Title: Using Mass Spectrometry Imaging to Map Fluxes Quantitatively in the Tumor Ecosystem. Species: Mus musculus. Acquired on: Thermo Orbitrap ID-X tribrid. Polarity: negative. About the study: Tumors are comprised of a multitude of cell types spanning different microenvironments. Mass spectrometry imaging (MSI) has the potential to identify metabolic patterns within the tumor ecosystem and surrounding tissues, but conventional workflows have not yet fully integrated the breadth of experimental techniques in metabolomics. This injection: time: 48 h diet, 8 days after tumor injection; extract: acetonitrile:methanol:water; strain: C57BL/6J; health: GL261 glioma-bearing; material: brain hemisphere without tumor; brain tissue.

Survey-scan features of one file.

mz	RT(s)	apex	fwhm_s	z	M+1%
314.906	438	4.8e3	20	-	-
96.977	438	4.6e3	15	-	-
234.002	438	1.7e3	13	-	-
156.946	440	2.3e4	15	-	-
161.046	440	2.2e4	6	1	10
174.947	440	2.2e4	11	-	-
185.076	440	2.1e4	6	-	-
334.881	440	1.5e4	13	-	-
91.031	440	9.7e3	9	-	-
336.071	440	7.0e3	7	-	-
87.009	440	6.4e3	9	-	-
123.902	440	4.3e3	9	-	-
332.007	440	3.2e3	7	-	-
457.891	440	2.2e3	11	-	-
137.033	440	2.0e3	11	-	-
259.970	440	1.9e3	11	-	-
236.903	442	2.9e4	13	-	-
163.025	442	1.9e4	7	-	-
112.052	442	1.4e4	9	-	-
139.032	442	1.1e4	13	-	-
74.024	442	9.5e3	13	-	-
133.012	442	6.4e3	11	-	-
96.960	442	5.0e3	43	-	-
280.038	442	4.8e3	7	-	-
99.009	442	4.5e3	11	-	-
117.009	442	4.1e3	11	-	-
85.030	442	4.0e3	11	-	-
398.957	442	3.5e3	7	-	-
97.030	442	3.1e3	9	-	-
455.927	442	2.2e3	13	-	-
113.024	442	2.2e3	11	-	-
185.076	444	3.6e4	7	-	-
161.046	444	3.4e4	7	1	7
174.957	444	3.3e4	9	-	-
324.074	444	2.6e4	9	-	-
116.007	444	2.2e4	11	-	-
323.071	444	1.6e4	9	-	-
115.004	444	1.3e4	9	-	-
87.009	444	1.2e4	7	-	-
239.078	444	1.1e4	9	-	-
